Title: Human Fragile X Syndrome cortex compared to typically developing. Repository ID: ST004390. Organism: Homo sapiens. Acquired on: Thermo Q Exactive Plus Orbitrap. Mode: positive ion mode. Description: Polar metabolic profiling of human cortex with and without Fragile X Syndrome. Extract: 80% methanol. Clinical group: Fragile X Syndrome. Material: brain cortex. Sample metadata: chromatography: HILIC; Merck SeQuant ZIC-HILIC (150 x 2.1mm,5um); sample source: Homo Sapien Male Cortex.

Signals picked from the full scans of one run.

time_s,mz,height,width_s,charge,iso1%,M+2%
421,215.064,8.5e4,12,-,-,-
422,118.065,5.8e5,16,-,-,-
422,218.113,4.1e5,27,-,-,-
422,121.065,3.6e5,14,-,-,-
422,230.113,3.4e5,27,-,-,-
422,252.095,2.7e5,19,-,-,-
422,246.040,1.6e5,14,-,-,-
422,103.055,1.5e5,22,-,-,-
422,274.076,1.4e5,17,-,-,-
422,279.031,1.4e5,20,-,-,-
424,240.095,2.7e5,22,-,-,-
424,235.129,2.1e5,16,-,-,-
424,190.144,1.7e5,19,-,-,-
424,137.060,1.5e5,19,-,-,-
424,97.992,1.0e5,29,-,-,-
424,268.069,1.0e5,7,-,-,-
424,357.008,1.0e5,12,-,-,-
424,186.113,9.2e4,9,-,-,-
424,94.066,8.7e4,43,-,-,-
424,200.128,8.6e4,12,-,-,-
425,224.059,5.7e5,19,-,-,-
425,261.090,2.5e5,22,-,-,-
425,199.069,2.4e5,22,-,-,-
425,253.129,1.8e5,23,-,-,-
425,115.050,1.5e5,16,-,-,-
425,200.103,1.0e5,32,-,-,-
425,144.138,8.5e4,43,-,-,-
425,245.077,7.7e4,19,-,-,-
427,134.081,4.6e5,16,-,-,-
427,307.065,4.3e5,19,-,-,-
427,177.087,3.0e5,32,-,-,-
427,201.123,2.3e5,19,-,-,-
427,162.124,2.1e5,20,-,-,-
427,162.136,1.7e5,10,-,-,-
427,226.080,1.3e5,46,-,-,-
427,193.095,9.2e4,62,-,-,-
427,241.180,8.3e4,38,-,-,-
427,178.035,7.3e4,26,-,-,-
427,142.123,6.9e4,12,-,-,-
428,371.113,5.2e5,17,-,-,-
428,161.092,4.3e5,17,-,-,-
428,323.038,2.2e5,16,-,-,-
428,690.200,1.6e5,20,-,-,-
428,224.113,1.1e5,27,-,-,-
428,199.624,5.6e4,6,-,-,-
429,144.065,3.3e5,17,-,-,-
429,285.083,3.1e5,16,-,-,-
429,284.135,3.0e5,30,-,-,-
429,212.091,2.3e5,22,-,-,-
429,116.107,1.2e5,52,-,-,-
429,212.084,8.8e4,38,-,-,-
429,358.172,7.7e4,26,-,-,-
429,89.071,5.6e4,30,-,-,-
431,102.092,4.9e5,25,-,-,-
431,407.110,4.0e5,17,1,17,-
431,136.062,3.6e5,23,-,-,-
431,333.569,2.0e5,30,-,-,-
431,365.174,1.7e5,24,-,-,-
431,204.226,1.5e5,46,-,-,-
431,206.048,1.3e5,17,-,-,-
431,234.650,8.4e4,7,-,-,-
431,216.072,6.2e4,14,-,-,-
432,163.110,5.2e5,17,-,-,-
432,103.039,2.6e5,14,-,-,-
432,102.128,1.7e5,58,-,-,-
432,417.376,1.2e5,48,-,-,-
432,81.045,7.1e4,36,-,-,-
432,134.118,6.7e4,30,-,-,-
432,260.124,6.6e4,17,-,-,-
434,123.041,4.1e5,115,-,-,-
434,249.108,2.3e5,19,-,-,-
434,596.216,2.1e5,19,1,29,-
434,794.360,1.7e5,26,-,-,-
434,250.074,7.1e4,12,-,-,-
434,275.160,6.6e4,14,-,-,-
435,119.086,5.2e5,22,-,-,-
435,162.092,2.0e5,16,-,-,-
435,162.126,1.5e5,17,-,-,-
435,794.693,8.8e4,23,-,-,-
435,172.169,7.7e4,29,-,-,-
437,248.124,5.0e5,29,-,-,-
437,175.108,3.0e5,20,-,-,-
437,229.079,1.1e5,27,-,-,-
437,128.954,9.6e4,33,-,-,-
437,197.090,6.9e4,10,-,-,-
437,91.030,6.8e4,28,-,-,-
438,247.165,2.1e5,17,-,-,-
438,667.134,2.1e5,29,1,40,-
438,688.113,1.2e5,17,-,-,-
438,144.102,1.1e5,22,-,-,-
438,194.102,9.4e4,32,-,-,-
438,149.026,8.8e4,17,-,-,-
438,275.015,7.1e4,7,-,-,-
440,148.043,2.7e5,25,-,-,-
440,256.263,7.4e4,22,-,-,-
441,185.111,5.8e5,7,-,-,-
441,181.008,1.2e5,19,-,-,-
441,279.047,1.1e5,23,-,-,-
441,596.022,1.0e5,26,-,-,-
441,384.179,8.6e4,19,-,-,-
441,183.186,7.8e4,26,-,-,-
441,156.158,7.1e4,25,-,-,-
441,125.107,6.6e4,23,-,-,-
441,122.097,5.3e4,20,-,-,-
442,166.053,5.3e5,19,-,-,-
442,215.154,5.1e5,9,1,15,-
442,158.165,1.4e5,98,-,-,-
442,188.035,1.2e5,19,-,-,-
442,129.066,1.1e5,26,-,-,-
442,369.140,1.1e5,25,-,-,-
442,233.059,1.1e5,13,-,-,-
442,243.185,9.3e4,17,-,-,-
442,164.092,8.0e4,17,-,-,-
442,126.055,7.5e4,27,-,-,-
442,128.107,6.9e4,33,-,-,-
442,225.087,5.9e4,7,-,-,-
444,246.181,5.2e5,19,-,-,-
444,276.144,4.4e5,52,1,32,-
444,101.108,2.1e5,22,-,-,-
444,261.108,1.4e5,25,-,-,-
444,574.094,1.2e5,28,-,-,-
444,193.095,7.3e4,22,-,-,-
444,114.055,6.7e4,16,-,-,-
444,143.118,4.8e4,16,-,-,-
445,243.098,1.5e5,16,-,-,-
445,402.094,1.2e5,20,-,-,-
445,306.159,7.4e4,15,-,-,-
445,147.022,6.3e4,13,-,-,-
445,334.139,6.1e4,15,-,-,-
445,289.139,5.9e4,14,-,-,-
447,207.098,2.4e5,32,-,-,-
447,380.112,1.6e5,26,-,-,-
447,472.240,9.3e4,22,-,-,-
447,130.086,8.4e4,36,-,-,-
447,265.085,5.8e4,17,-,-,-
447,86.006,5.4e4,13,-,-,-
448,299.171,6.5e5,17,1,15,-
448,344.090,1.6e5,19,-,-,-
448,279.101,1.3e5,43,-,-,-
448,347.017,9.5e4,12,-,-,-
448,596.272,9.2e4,25,-,-,-
448,155.010,8.8e4,16,-,-,-
448,265.103,7.5e4,10,-,-,-
448,292.115,7.1e4,15,-,-,-
448,219.027,6.5e4,10,-,-,-
448,247.184,6.4e4,9,-,-,-
448,124.041,4.9e4,9,-,-,-
450,173.021,4.1e5,15,-,-,-
450,291.021,2.2e5,17,-,-,-
450,160.060,1.8e5,16,-,-,-
450,180.087,1.4e5,17,-,-,-
450,168.077,1.3e5,16,-,-,-
450,596.522,8.5e4,19,-,-,-
450,795.028,8.4e4,12,-,-,-
450,520.777,7.6e4,23,-,-,-
450,112.076,7.1e4,26,-,-,-
450,145.050,7.0e4,12,-,-,-
450,218.102,6.8e4,16,-,-,-
450,113.060,5.3e4,15,-,-,-
451,270.119,4.5e5,22,1,12,-
451,285.013,1.1e5,15,-,-,-
451,325.035,7.3e4,12,-,-,-
451,140.011,6.9e4,30,-,-,-
451,306.995,6.1e4,10,-,-,-
451,115.063,4.8e4,12,-,-,-
453,257.124,9.5e4,23,-,-,-
453,278.153,7.4e4,10,-,-,-
453,422.105,6.6e4,13,-,-,-
453,118.091,6.4e4,17,-,-,-
454,304.096,6.4e5,20,1,12,-
454,406.132,2.4e5,20,-,-,-
454,147.076,1.9e5,26,-,-,-
454,389.104,1.1e5,17,-,-,-
454,169.058,7.5e4,15,-,-,-
454,205.057,7.2e4,9,-,-,-
454,124.023,5.7e4,12,-,-,-
455,322.106,3.9e5,20,-,-,-
455,277.089,3.6e5,17,-,-,-
455,100.076,3.1e5,23,-,-,-
455,259.092,2.1e5,16,-,-,-
455,276.051,1.9e5,15,-,-,-
455,256.090,1.5e5,19,-,-,-
455,105.001,9.6e4,15,-,-,-
455,300.165,8.2e4,17,-,-,-
455,218.973,7.4e4,13,-,-,-
455,276.138,6.1e4,9,-,-,-
455,133.101,6.0e4,20,-,-,-
457,146.165,5.3e5,95,-,-,-
457,270.108,2.8e5,23,-,-,-
457,234.108,2.4e5,25,-,-,-
457,76.022,1.6e5,19,-,-,-
457,204.098,1.6e5,23,-,-,-
457,297.117,1.4e5,16,-,-,-
457,205.060,1.1e5,7,-,-,-
457,185.053,1.0e5,13,-,-,-
457,100.022,9.4e4,16,-,-,-
457,293.063,9.2e4,15,-,-,-
457,220.064,9.2e4,15,-,-,-
457,215.223,6.6e4,19,-,-,-
457,236.073,6.6e4,17,-,-,-
